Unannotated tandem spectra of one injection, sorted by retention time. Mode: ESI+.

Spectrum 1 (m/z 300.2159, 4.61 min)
#1 84.0725 → 2
#2 85.0189 → 100
#3 86.0217 → 3
#4 124.0693 → 3
#5 129.0722 → 3
#6 139.1058 → 2
#7 144.0961 → 17
#8 180.1003 → 3
#9 241.1402 → 8
#10 300.2137 → 14

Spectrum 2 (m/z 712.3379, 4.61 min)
#1 180.0977 → 82
#2 181.0999 → 11
#3 301.1541 → 100
#4 302.1585 → 19
#5 303.1690 → 61
#6 304.1715 → 12
#7 343.1672 → 10
#8 422.1748 → 38
#9 423.1784 → 14
#10 468.2514 → 11

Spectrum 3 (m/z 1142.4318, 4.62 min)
#1 86.0881 → 9
#2 102.0470 → 12
#3 120.0734 → 21
#4 130.0582 → 17
#5 132.0956 → 15
#6 159.0872 → 100
#7 231.0962 → 13
#8 243.1311 → 27
#9 257.0893 → 8
#10 259.0934 → 10

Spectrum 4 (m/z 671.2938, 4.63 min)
#1 120.0736 → 22
#2 317.1481 → 16
#3 427.1527 → 18
#4 445.1606 → 100
#5 446.1640 → 32
#6 463.1740 → 13
#7 517.2436 → 11
#8 535.2532 → 11
#9 593.2582 → 12
#10 671.2863 → 16

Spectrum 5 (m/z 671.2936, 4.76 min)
#1 317.1489 → 16
#2 319.1304 → 10
#3 427.1549 → 12
#4 445.1620 → 100
#5 446.1664 → 36
#6 463.1729 → 11
#7 468.2471 → 11
#8 535.2548 → 17
#9 593.2656 → 11
#10 671.2911 → 25

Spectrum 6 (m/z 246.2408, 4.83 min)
#1 88.0666 → 10
#2 102.0817 → 5
#3 106.0792 → 8
#4 184.2003 → 2
#5 202.2168 → 2
#6 228.2282 → 23
#7 229.2325 → 6
#8 246.2406 → 100

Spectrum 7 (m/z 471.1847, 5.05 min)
#1 195.0597 → 40
#2 213.0695 → 39
#3 281.0973 → 85
#4 282.1005 → 18
#5 299.1086 → 74
#6 300.1131 → 12
#7 367.1352 → 52
#8 368.1398 → 8
#9 385.1461 → 47
#10 471.1813 → 100

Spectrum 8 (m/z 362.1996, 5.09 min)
#1 110.0543 → 7
#2 124.0686 → 3
#3 236.2348 → 14
#4 264.2295 → 100
#5 265.2319 → 19
#6 282.2422 → 7

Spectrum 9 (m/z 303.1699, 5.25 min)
#1 124.0677 → 8
#2 148.0705 → 9
#3 166.0817 → 7
#4 215.1153 → 21
#5 215.1522 → 10
#6 226.1195 → 8
#7 230.1378 → 13
#8 243.1459 → 100
#9 244.1508 → 13
#10 303.1682 → 21

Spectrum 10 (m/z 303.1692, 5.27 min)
#1 148.0694 → 14
#2 166.0814 → 8
#3 180.0965 → 8
#4 215.1154 → 17
#5 228.1229 → 10
#6 230.1384 → 18
#7 243.1476 → 100
#8 244.1500 → 10
#9 274.1277 → 8
#10 303.1689 → 19

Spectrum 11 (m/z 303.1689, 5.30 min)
#1 124.0680 → 15
#2 148.0686 → 8
#3 166.0820 → 16
#4 215.1176 → 19
#5 228.1257 → 12
#6 229.1289 → 8
#7 230.1379 → 18
#8 243.1471 → 100
#9 244.1515 → 11
#10 303.1671 → 21

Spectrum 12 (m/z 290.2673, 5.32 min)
#1 88.0669 → 23
#2 118.0779 → 9
#3 122.0734 → 6
#4 242.2457 → 100
#5 243.2474 → 13
#6 244.2499 → 3
#7 272.2533 → 5
#8 290.2676 → 49

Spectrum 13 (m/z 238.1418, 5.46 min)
#1 109.0576 → 9
#2 119.0789 → 5
#3 121.0806 → 4
#4 136.1065 → 24
#5 137.0903 → 8
#6 148.0703 → 16
#7 150.1224 → 6
#8 178.1188 → 100
#9 179.1219 → 10
#10 238.1405 → 15

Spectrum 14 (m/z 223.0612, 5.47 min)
#1 133.0081 → 5
#2 190.9977 → 58
#3 191.9979 → 12
#4 192.9958 → 5
#5 196.9703 → 9
#6 207.0297 → 79
#7 208.0308 → 13
#8 209.0090 → 100
#9 210.0093 → 13
#10 211.0083 → 10

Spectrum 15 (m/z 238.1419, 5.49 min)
#1 91.0444 → 5
#2 108.0750 → 4
#3 109.0572 → 9
#4 119.0775 → 5
#5 121.0806 → 4
#6 136.1067 → 21
#7 148.0699 → 16
#8 178.1185 → 100
#9 179.1210 → 12
#10 238.1413 → 8

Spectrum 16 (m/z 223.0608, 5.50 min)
#1 91.0459 → 11
#2 191.0002 → 69
#3 191.9999 → 14
#4 207.0290 → 61
#5 208.0291 → 20
#6 209.0076 → 100
#7 210.0092 → 22

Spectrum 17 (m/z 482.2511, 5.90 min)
#1 88.0293 → 6
#2 98.9760 → 6
#3 109.0947 → 5
#4 149.1272 → 4
#5 155.0053 → 14
#6 173.0173 → 11
#7 223.2029 → 6
#8 297.2411 → 100
#9 298.2443 → 18
#10 310.2376 → 11

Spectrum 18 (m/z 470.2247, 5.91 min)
#1 104.0983 → 12
#2 124.9309 → 18
#3 167.9748 → 38
#4 184.0694 → 40
#5 185.9859 → 16
#6 409.1738 → 100
#7 410.1758 → 24
#8 427.1834 → 13
#9 468.3102 → 7
#10 470.2268 → 35

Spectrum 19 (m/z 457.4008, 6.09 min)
#1 116.0639 → 36
#2 158.0757 → 20
#3 195.0022 → 4
#4 299.2563 → 14
#5 380.3176 → 15
#6 381.3200 → 4
#7 398.3277 → 33
#8 399.3313 → 10
#9 419.2180 → 21
#10 457.4010 → 100

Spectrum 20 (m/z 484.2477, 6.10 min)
#1 124.9310 → 11
#2 167.9747 → 35
#3 184.0693 → 27
#4 185.9894 → 8
#5 299.2569 → 100
#6 300.2598 → 27
#7 423.1888 → 94
#8 424.1902 → 22
#9 441.2014 → 7
#10 484.2410 → 36

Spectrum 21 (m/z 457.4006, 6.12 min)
#1 116.0631 → 47
#2 158.0754 → 31
#3 195.0004 → 20
#4 299.2575 → 68
#5 380.3151 → 21
#6 398.3264 → 41
#7 399.3304 → 10
#8 401.2069 → 12
#9 419.2162 → 99
#10 457.4009 → 100

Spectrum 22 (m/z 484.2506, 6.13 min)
#1 104.0990 → 9
#2 124.9313 → 11
#3 167.9746 → 32
#4 184.0698 → 58
#5 185.9869 → 10
#6 299.2570 → 16
#7 423.1888 → 100
#8 424.1907 → 19
#9 441.1958 → 6
#10 482.3249 → 8

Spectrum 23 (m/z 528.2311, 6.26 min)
#1 124.9284 → 9
#2 142.9408 → 5
#3 385.2659 → 4
#4 423.1895 → 100
#5 424.1889 → 12
#6 441.1983 → 64
#7 442.2012 → 15
#8 443.2006 → 3
#9 528.2371 → 7

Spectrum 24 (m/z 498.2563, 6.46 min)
#1 124.9311 → 11
#2 167.9757 → 32
#3 184.0691 → 41
#4 185.9856 → 10
#5 313.2723 → 44
#6 314.2747 → 14
#7 437.2034 → 100
#8 438.2065 → 26
#9 455.2136 → 7
#10 498.2554 → 35

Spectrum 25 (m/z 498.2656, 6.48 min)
#1 86.0875 → 6
#2 104.0995 → 12
#3 124.9928 → 7
#4 167.9748 → 11
#5 184.0696 → 100
#6 185.0736 → 10
#7 198.9688 → 7
#8 313.2719 → 28
#9 437.2029 → 26
#10 496.3393 → 10

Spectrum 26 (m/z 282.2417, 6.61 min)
#1 95.0772 → 3
#2 96.0360 → 3
#3 98.0518 → 4
#4 109.0451 → 6
#5 110.0525 → 35
#6 122.0541 → 5
#7 236.2345 → 21
#8 237.2394 → 5
#9 264.2300 → 100
#10 265.2331 → 20

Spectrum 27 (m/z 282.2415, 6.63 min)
#1 96.0358 → 5
#2 98.0516 → 4
#3 109.0446 → 8
#4 110.0523 → 38
#5 111.0573 → 3
#6 124.0693 → 5
#7 236.2345 → 26
#8 237.2393 → 4
#9 264.2305 → 100
#10 265.2332 → 16

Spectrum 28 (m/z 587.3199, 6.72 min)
#1 198.9723 → 2
#2 200.9492 → 2
#3 435.1870 → 2
#4 527.2425 → 2
#5 527.3191 → 10
#6 528.3248 → 5
#7 587.3199 → 100

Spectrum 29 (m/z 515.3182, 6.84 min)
#1 128.9446 → 5
#2 173.0161 → 5
#3 198.9708 → 14
#4 327.2876 → 21
#5 423.1890 → 18
#6 459.2554 → 6
#7 473.2674 → 4
#8 513.3093 → 11
#9 515.3198 → 100

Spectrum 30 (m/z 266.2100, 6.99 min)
#1 84.0336 → 1
#2 96.0357 → 1
#3 112.0320 → 1
#4 124.0300 → 1
#5 125.0405 → 25
#6 126.0446 → 3
#7 138.0504 → 5
#8 139.0556 → 2
#9 238.2131 → 2
#10 266.2099 → 100

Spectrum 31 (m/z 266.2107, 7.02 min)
#1 125.0406 → 24
#2 126.0437 → 9
#3 138.0488 → 7
#4 238.2151 → 4
#5 266.2105 → 100

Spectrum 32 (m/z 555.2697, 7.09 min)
#1 176.9878 → 27
#2 180.0984 → 100
#3 181.0998 → 19
#4 195.0000 → 53
#5 198.9703 → 18
#6 303.1702 → 38
#7 304.1696 → 16
#8 407.1946 → 15
#9 429.3103 → 20
#10 555.2691 → 47

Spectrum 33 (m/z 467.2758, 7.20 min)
#1 90.9688 → 6
#2 98.9760 → 11
#3 155.0059 → 19
#4 173.0172 → 8
#5 311.2911 → 7
#6 368.3476 → 14
#7 369.3525 → 7
#8 421.2680 → 100
#9 422.2735 → 39
#10 439.2793 → 8

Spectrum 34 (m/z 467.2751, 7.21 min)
#1 98.9759 → 9
#2 155.0060 → 29
#3 173.0185 → 5
#4 229.0465 → 5
#5 294.3165 → 6
#6 311.2943 → 10
#7 368.3514 → 13
#8 421.2686 → 100
#9 422.2728 → 29
#10 439.2760 → 7

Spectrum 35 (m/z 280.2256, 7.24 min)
#1 96.0357 → 1
#2 124.0326 → 1
#3 125.0406 → 14
#4 126.0457 → 2
#5 138.0489 → 5
#6 139.0564 → 1
#7 152.0642 → 1
#8 252.2303 → 2
#9 262.2145 → 1
#10 280.2256 → 100

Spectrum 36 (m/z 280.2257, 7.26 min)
#1 84.0357 → 1
#2 96.0358 → 1
#3 112.0315 → 1
#4 125.0405 → 17
#5 126.0460 → 2
#6 138.0491 → 6
#7 139.0549 → 1
#8 252.2305 → 2
#9 262.2157 → 1
#10 280.2255 → 100

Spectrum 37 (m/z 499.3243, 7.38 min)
#1 90.9667 → 5
#2 184.0688 → 5
#3 198.9691 → 4
#4 313.2635 → 4
#5 325.2765 → 5
#6 407.1962 → 5
#7 499.3236 → 100

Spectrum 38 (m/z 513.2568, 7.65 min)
#1 198.9710 → 100
#2 199.9740 → 4
#3 216.9848 → 3
#4 339.2896 → 5
#5 340.2916 → 3
#6 421.2084 → 82
#7 422.2117 → 24
#8 423.2224 → 14
#9 439.2190 → 2
#10 513.2551 → 32

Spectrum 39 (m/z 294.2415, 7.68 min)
#1 80.0390 → 1
#2 84.0353 → 1
#3 112.0306 → 1
#4 124.0327 → 1
#5 125.0405 → 10
#6 126.0471 → 2
#7 138.0487 → 5
#8 238.2123 → 2
#9 266.2448 → 1
#10 294.2415 → 100

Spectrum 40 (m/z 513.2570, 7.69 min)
#1 184.0689 → 3
#2 198.9711 → 99
#3 199.9748 → 6
#4 216.9798 → 3
#5 339.2900 → 7
#6 421.2085 → 100
#7 422.2134 → 23
#8 423.2224 → 6
#9 439.2152 → 3
#10 513.2565 → 31

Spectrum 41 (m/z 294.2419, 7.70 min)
#1 125.0413 → 13
#2 126.0460 → 2
#3 138.0495 → 3
#4 238.2150 → 2
#5 266.2478 → 2
#6 294.2415 → 100

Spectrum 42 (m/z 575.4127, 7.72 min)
#1 184.8860 → 4
#2 347.2025 → 4
#3 371.1654 → 4
#4 421.2062 → 5
#5 514.2661 → 4
#6 535.2681 → 14
#7 536.2724 → 5
#8 575.4119 → 100

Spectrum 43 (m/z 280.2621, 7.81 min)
#1 95.0797 → 3
#2 96.0368 → 3
#3 98.0510 → 9
#4 108.0735 → 2
#5 110.0534 → 6
#6 112.0665 → 3
#7 149.0163 → 2
#8 212.2321 → 5
#9 278.2455 → 3
#10 280.2619 → 100

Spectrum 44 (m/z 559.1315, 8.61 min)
#1 176.9856 → 5
#2 184.8833 → 6
#3 198.9725 → 7
#4 216.9178 → 5
#5 226.9468 → 7
#6 301.0561 → 3
#7 465.2350 → 8
#8 557.2839 → 5
#9 559.1305 → 100

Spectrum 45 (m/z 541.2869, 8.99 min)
#1 184.8839 → 9
#2 198.9713 → 100
#3 200.9491 → 20
#4 256.2624 → 21
#5 257.2643 → 8
#6 284.2943 → 12
#7 311.2943 → 19
#8 449.2397 → 76
#9 450.2456 → 19
#10 541.2878 → 33

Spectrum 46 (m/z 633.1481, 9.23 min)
#1 90.9691 → 3
#2 145.0463 → 3
#3 184.8838 → 6
#4 226.9472 → 3
#5 633.1496 → 100

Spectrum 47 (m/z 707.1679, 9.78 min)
#1 158.9581 → 2
#2 184.0690 → 6
#3 184.8829 → 3
#4 185.0700 → 2
#5 200.9473 → 4
#6 284.8092 → 3
#7 352.7995 → 3
#8 707.1682 → 100

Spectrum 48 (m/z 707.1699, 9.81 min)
#1 90.9689 → 5
#2 184.0691 → 19
#3 184.8840 → 6
#4 200.9492 → 6
#5 284.8125 → 4
#6 352.7990 → 6
#7 705.4642 → 4
#8 707.1682 → 100

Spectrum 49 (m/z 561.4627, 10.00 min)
#1 158.9578 → 8
#2 184.8853 → 8
#3 238.2136 → 17
#4 264.2302 → 34
#5 278.2464 → 100
#6 279.2499 → 23
#7 280.2275 → 21
#8 306.2424 → 24
#9 307.2422 → 7
#10 543.4510 → 8

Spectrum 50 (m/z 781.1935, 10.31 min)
#1 158.9595 → 7
#2 184.0688 → 26
#3 184.8867 → 6
#4 216.9178 → 10
#5 226.9464 → 10
#6 243.9404 → 6
#7 284.8145 → 8
#8 342.7710 → 7
#9 343.7716 → 7
#10 781.1874 → 100

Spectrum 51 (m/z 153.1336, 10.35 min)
#1 96.0733 → 12
#2 98.0756 → 6
#3 111.0841 → 5
#4 125.1016 → 12
#5 153.1330 → 100

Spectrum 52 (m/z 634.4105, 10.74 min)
#1 90.9672 → 5
#2 158.9589 → 18
#3 200.9489 → 3
#4 226.9499 → 26
#5 394.2027 → 3
#6 396.2159 → 19
#7 397.2220 → 4
#8 422.1964 → 4
#9 632.3928 → 13
#10 634.4078 → 100

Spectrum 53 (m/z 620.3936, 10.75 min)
#1 90.9682 → 28
#2 158.9588 → 31
#3 216.9193 → 41
#4 331.9537 → 23
#5 382.1975 → 27
#6 393.9723 → 28
#7 477.9889 → 38
#8 540.0044 → 89
#9 558.0135 → 36
#10 620.3943 → 100

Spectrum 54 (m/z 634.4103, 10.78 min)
#1 90.9672 → 7
#2 158.9599 → 17
#3 200.9513 → 3
#4 226.9491 → 25
#5 294.8583 → 2
#6 394.2050 → 2
#7 396.2165 → 20
#8 397.2196 → 3
#9 632.3954 → 7
#10 634.4098 → 100

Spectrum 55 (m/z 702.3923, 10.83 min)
#1 90.9677 → 13
#2 158.9583 → 45
#3 200.9493 → 11
#4 216.9218 → 7
#5 226.9490 → 76
#6 294.9393 → 6
#7 396.2167 → 10
#8 634.4084 → 100
#9 635.4131 → 40
#10 636.4172 → 8

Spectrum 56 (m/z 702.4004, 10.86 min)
#1 90.9678 → 10
#2 158.9588 → 26
#3 200.9485 → 8
#4 226.9494 → 59
#5 294.9397 → 5
#6 362.9260 → 5
#7 396.2169 → 8
#8 634.4089 → 100
#9 635.4122 → 37
#10 636.4147 → 15

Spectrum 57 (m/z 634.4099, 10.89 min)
#1 90.9678 → 6
#2 158.9588 → 10
#3 226.9489 → 17
#4 362.9301 → 2
#5 396.2157 → 23
#6 397.2183 → 4
#7 422.1928 → 2
#8 423.1988 → 1
#9 632.3956 → 5
#10 634.4096 → 100

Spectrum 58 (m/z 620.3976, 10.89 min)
#1 90.9674 → 21
#2 158.9588 → 28
#3 216.9199 → 63
#4 382.1988 → 25
#5 393.9686 → 20
#6 475.9938 → 20
#7 477.9890 → 30
#8 540.0073 → 100
#9 558.0145 → 26
#10 620.3928 → 68

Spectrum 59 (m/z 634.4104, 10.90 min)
#1 90.9686 → 5
#2 158.9592 → 11
#3 200.9494 → 2
#4 226.9482 → 20
#5 362.9254 → 2
#6 396.2148 → 19
#7 397.2191 → 4
#8 422.1985 → 2
#9 632.3967 → 2
#10 634.4087 → 100

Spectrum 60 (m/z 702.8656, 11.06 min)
#1 90.9674 → 12
#2 158.9600 → 28
#3 200.9490 → 7
#4 226.9489 → 98
#5 294.9400 → 9
#6 362.9281 → 13
#7 396.2120 → 8
#8 634.4106 → 100
#9 635.4161 → 31
#10 636.4128 → 12

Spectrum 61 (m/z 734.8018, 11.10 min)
#1 90.9671 → 7
#2 158.9590 → 21
#3 200.9529 → 4
#4 226.9486 → 100
#5 227.9505 → 4
#6 294.9372 → 3
#7 362.9241 → 13
#8 430.9134 → 3
#9 673.5014 → 2
#10 691.5034 → 2

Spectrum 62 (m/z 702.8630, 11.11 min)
#1 90.9676 → 10
#2 158.9589 → 26
#3 200.9475 → 7
#4 226.9492 → 100
#5 227.9544 → 5
#6 362.9244 → 11
#7 396.2122 → 6
#8 634.4086 → 67
#9 635.4130 → 27
#10 636.4120 → 7

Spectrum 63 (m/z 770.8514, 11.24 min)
#1 90.9672 → 7
#2 158.9601 → 22
#3 200.9495 → 7
#4 226.9485 → 100
#5 227.9529 → 8
#6 294.9391 → 9
#7 362.9262 → 16
#8 430.9136 → 11
#9 634.4093 → 26
#10 635.4084 → 10

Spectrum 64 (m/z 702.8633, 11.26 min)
#1 90.9674 → 11
#2 158.9590 → 31
#3 226.9487 → 100
#4 294.9365 → 4
#5 362.9262 → 11
#6 396.2115 → 3
#7 430.9124 → 6
#8 634.4103 → 34
#9 635.4102 → 16
#10 636.4158 → 3

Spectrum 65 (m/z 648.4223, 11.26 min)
#1 90.9673 → 4
#2 158.9597 → 9
#3 164.9152 → 12
#4 175.0313 → 6
#5 216.9208 → 7
#6 226.9493 → 17
#7 410.2315 → 22
#8 411.2344 → 7
#9 646.4114 → 11
#10 648.4238 → 100

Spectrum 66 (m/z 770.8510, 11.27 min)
#1 90.9687 → 8
#2 158.9587 → 21
#3 200.9478 → 4
#4 226.9490 → 100
#5 227.9512 → 4
#6 294.9366 → 7
#7 362.9251 → 24
#8 430.9129 → 14
#9 634.4094 → 20
#10 635.4122 → 6

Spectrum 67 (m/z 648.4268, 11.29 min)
#1 90.9675 → 6
#2 142.9325 → 5
#3 158.9581 → 9
#4 164.9148 → 10
#5 216.9195 → 4
#6 226.9496 → 11
#7 232.9058 → 4
#8 410.2302 → 27
#9 646.4126 → 9
#10 648.4236 → 100

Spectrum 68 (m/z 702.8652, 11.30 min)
#1 90.9680 → 11
#2 158.9588 → 21
#3 200.9476 → 5
#4 226.9486 → 100
#5 294.9372 → 4
#6 362.9248 → 15
#7 396.2155 → 4
#8 430.9123 → 5
#9 634.4088 → 38
#10 635.4131 → 12

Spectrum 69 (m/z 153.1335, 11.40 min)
#1 96.0724 → 15
#2 98.0753 → 9
#3 111.0838 → 5
#4 125.1014 → 11
#5 153.1333 → 100

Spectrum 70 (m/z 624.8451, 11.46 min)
#1 158.9590 → 10
#2 216.9204 → 10
#3 218.9177 → 2
#4 226.9483 → 15
#5 352.8986 → 3
#6 477.9884 → 5
#7 540.0064 → 9
#8 558.0159 → 3
#9 622.0284 → 100
#10 623.0306 → 14

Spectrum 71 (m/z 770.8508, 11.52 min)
#1 158.9591 → 20
#2 226.9489 → 100
#3 227.9504 → 4
#4 294.9372 → 6
#5 362.9260 → 26
#6 363.9299 → 2
#7 430.9140 → 15
#8 431.9154 → 2
#9 634.4094 → 12
#10 635.4156 → 2

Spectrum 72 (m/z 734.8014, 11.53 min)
#1 90.9678 → 5
#2 158.9587 → 27
#3 200.9502 → 2
#4 226.9485 → 100
#5 227.9526 → 4
#6 228.9545 → 2
#7 294.9406 → 6
#8 362.9262 → 11
#9 430.9131 → 5
#10 691.5027 → 3

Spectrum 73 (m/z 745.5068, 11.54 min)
#1 83.0511 → 74
#2 158.9590 → 13
#3 200.9489 → 100
#4 216.9160 → 7
#5 226.9480 → 46
#6 243.9349 → 5
#7 270.9738 → 13
#8 336.9283 → 39
#9 404.9163 → 18
#10 430.9120 → 6

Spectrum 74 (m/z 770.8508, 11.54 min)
#1 90.9687 → 5
#2 158.9591 → 19
#3 226.9490 → 100
#4 227.9530 → 5
#5 294.9385 → 7
#6 362.9254 → 27
#7 430.9147 → 8
#8 498.9059 → 2
#9 634.4049 → 8
#10 635.4125 → 4

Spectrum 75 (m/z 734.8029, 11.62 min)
#1 90.9681 → 5
#2 158.9593 → 31
#3 200.9472 → 2
#4 226.9491 → 100
#5 227.9505 → 3
#6 294.9361 → 4
#7 362.9261 → 17
#8 430.9134 → 5
#9 673.4898 → 2
#10 691.5077 → 3

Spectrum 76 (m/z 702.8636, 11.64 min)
#1 90.9680 → 8
#2 158.9591 → 30
#3 200.9487 → 2
#4 226.9487 → 100
#5 227.9529 → 5
#6 294.9370 → 4
#7 362.9255 → 15
#8 430.9147 → 4
#9 634.4069 → 13
#10 635.4124 → 4

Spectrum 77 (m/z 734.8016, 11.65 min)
#1 90.9668 → 4
#2 158.9596 → 29
#3 226.9486 → 100
#4 227.9519 → 3
#5 294.9387 → 4
#6 362.9250 → 15
#7 430.9102 → 4
#8 498.8972 → 2
#9 673.5089 → 3
#10 691.5018 → 2

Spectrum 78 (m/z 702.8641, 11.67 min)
#1 90.9673 → 5
#2 158.9589 → 29
#3 226.9491 → 100
#4 227.9520 → 3
#5 228.9522 → 2
#6 294.9372 → 7
#7 362.9250 → 14
#8 430.9130 → 6
#9 634.4088 → 14
#10 635.4152 → 5

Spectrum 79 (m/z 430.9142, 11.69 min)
#1 90.9675 → 93
#2 91.9703 → 1
#3 158.9596 → 100
#4 159.9635 → 3
#5 162.0450 → 3
#6 226.9493 → 40
#7 227.9501 → 2
#8 361.1159 → 1

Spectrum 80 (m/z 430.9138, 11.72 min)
#1 90.9677 → 79
#2 108.9811 → 2
#3 156.9440 → 1
#4 158.9593 → 100
#5 159.9627 → 3
#6 226.9488 → 48
#7 361.1108 → 1
#8 429.3137 → 1

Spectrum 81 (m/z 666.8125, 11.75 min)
#1 90.9679 → 19
#2 158.9586 → 51
#3 159.9621 → 2
#4 226.9490 → 100
#5 227.9516 → 2
#6 256.9569 → 1
#7 294.9367 → 4
#8 362.9240 → 9
#9 430.9118 → 3
#10 663.4387 → 2

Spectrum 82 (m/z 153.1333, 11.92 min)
#1 96.0714 → 11
#2 98.0763 → 2
#3 111.0843 → 4
#4 125.1004 → 10
#5 136.0795 → 2
#6 137.1005 → 2
#7 153.1332 → 100

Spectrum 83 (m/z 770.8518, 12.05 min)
#1 90.9675 → 5
#2 158.9593 → 18
#3 226.9489 → 100
#4 227.9538 → 3
#5 294.9381 → 5
#6 362.9258 → 24
#7 363.9285 → 2
#8 430.9152 → 14
#9 498.8991 → 2
#10 634.4107 → 6

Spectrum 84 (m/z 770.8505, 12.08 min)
#1 90.9675 → 6
#2 158.9593 → 18
#3 226.9489 → 100
#4 227.9511 → 2
#5 294.9371 → 7
#6 362.9257 → 22
#7 430.9137 → 10
#8 498.9035 → 2
#9 634.4078 → 5
#10 635.4093 → 2

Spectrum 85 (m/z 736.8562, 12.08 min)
#1 90.9679 → 9
#2 158.9595 → 24
#3 226.9484 → 100
#4 227.9517 → 3
#5 294.9390 → 3
#6 362.9277 → 15
#7 430.9127 → 9
#8 498.8989 → 2
#9 673.4918 → 2
#10 691.5052 → 2

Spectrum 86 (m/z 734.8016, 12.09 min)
#1 90.9675 → 6
#2 158.9589 → 25
#3 226.9492 → 100
#4 227.9532 → 4
#5 294.9397 → 5
#6 362.9263 → 18
#7 430.9121 → 7
#8 498.8987 → 2
#9 673.4993 → 3
#10 691.5107 → 3

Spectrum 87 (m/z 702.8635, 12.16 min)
#1 90.9679 → 6
#2 158.9594 → 26
#3 226.9488 → 100
#4 227.9503 → 4
#5 294.9381 → 5
#6 362.9253 → 14
#7 396.2156 → 2
#8 430.9136 → 4
#9 634.4075 → 11
#10 635.4127 → 3

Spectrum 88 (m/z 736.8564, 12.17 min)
#1 90.9691 → 8
#2 158.9589 → 22
#3 226.9492 → 100
#4 294.9381 → 6
#5 362.9243 → 16
#6 430.9146 → 9
#7 673.5145 → 2
#8 674.4990 → 2
#9 691.5142 → 4
#10 692.5149 → 2

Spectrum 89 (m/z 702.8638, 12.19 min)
#1 90.9676 → 7
#2 158.9593 → 27
#3 200.9502 → 2
#4 226.9487 → 100
#5 227.9513 → 3
#6 294.9362 → 6
#7 362.9254 → 14
#8 430.9140 → 5
#9 634.4065 → 10
#10 635.4171 → 4

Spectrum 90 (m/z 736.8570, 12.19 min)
#1 90.9675 → 8
#2 158.9589 → 25
#3 200.9481 → 2
#4 226.9481 → 100
#5 227.9523 → 4
#6 294.9373 → 9
#7 362.9268 → 15
#8 430.9160 → 9
#9 673.4924 → 3
#10 691.5083 → 5

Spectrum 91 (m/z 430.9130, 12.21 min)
#1 90.9674 → 78
#2 158.9588 → 100
#3 159.9600 → 3
#4 162.0459 → 1
#5 226.9481 → 37
#6 228.9533 → 2
#7 361.1124 → 2

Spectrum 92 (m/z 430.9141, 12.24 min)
#1 90.9677 → 100
#2 91.9712 → 2
#3 158.9587 → 96
#4 159.9623 → 2
#5 160.9662 → 2
#6 162.0418 → 2
#7 226.9485 → 52
#8 361.1094 → 2

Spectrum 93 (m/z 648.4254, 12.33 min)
#1 158.9602 → 9
#2 184.8854 → 6
#3 200.9487 → 9
#4 216.9207 → 5
#5 226.9483 → 13
#6 252.8731 → 5
#7 347.0984 → 9
#8 410.2305 → 27
#9 646.4075 → 8
#10 648.4240 → 100

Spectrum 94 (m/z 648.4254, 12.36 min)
#1 158.9587 → 12
#2 174.9484 → 6
#3 200.9478 → 9
#4 226.9489 → 13
#5 242.9373 → 5
#6 310.9286 → 6
#7 347.0970 → 10
#8 410.2299 → 29
#9 646.4086 → 12
#10 648.4247 → 100

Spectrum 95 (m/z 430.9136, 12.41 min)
#1 90.9676 → 74
#2 91.9713 → 2
#3 158.9589 → 100
#4 159.9621 → 2
#5 226.9489 → 43
#6 227.9516 → 1

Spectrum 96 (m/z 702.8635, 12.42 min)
#1 90.9678 → 6
#2 158.9590 → 25
#3 226.9486 → 100
#4 227.9521 → 4
#5 228.9531 → 2
#6 294.9368 → 5
#7 362.9246 → 15
#8 363.9289 → 1
#9 430.9136 → 7
#10 498.8994 → 1

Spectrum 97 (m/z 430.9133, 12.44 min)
#1 90.9676 → 75
#2 91.9711 → 1
#3 158.9589 → 100
#4 159.9625 → 2
#5 226.9485 → 46
#6 227.9522 → 2

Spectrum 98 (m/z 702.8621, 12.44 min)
#1 90.9678 → 6
#2 158.9590 → 25
#3 226.9488 → 100
#4 227.9516 → 4
#5 228.9513 → 1
#6 294.9378 → 5
#7 362.9245 → 15
#8 430.9131 → 6

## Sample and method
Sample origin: Kyphosus vaigiensis
Mass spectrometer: maXis
Preparation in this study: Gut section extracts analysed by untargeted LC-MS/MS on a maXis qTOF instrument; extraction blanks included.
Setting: farmed
Treatment: Gracilaria diet
Material: hindgut
Study: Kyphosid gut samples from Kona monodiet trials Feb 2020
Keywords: fish, seaweed, digestion, metabolomics
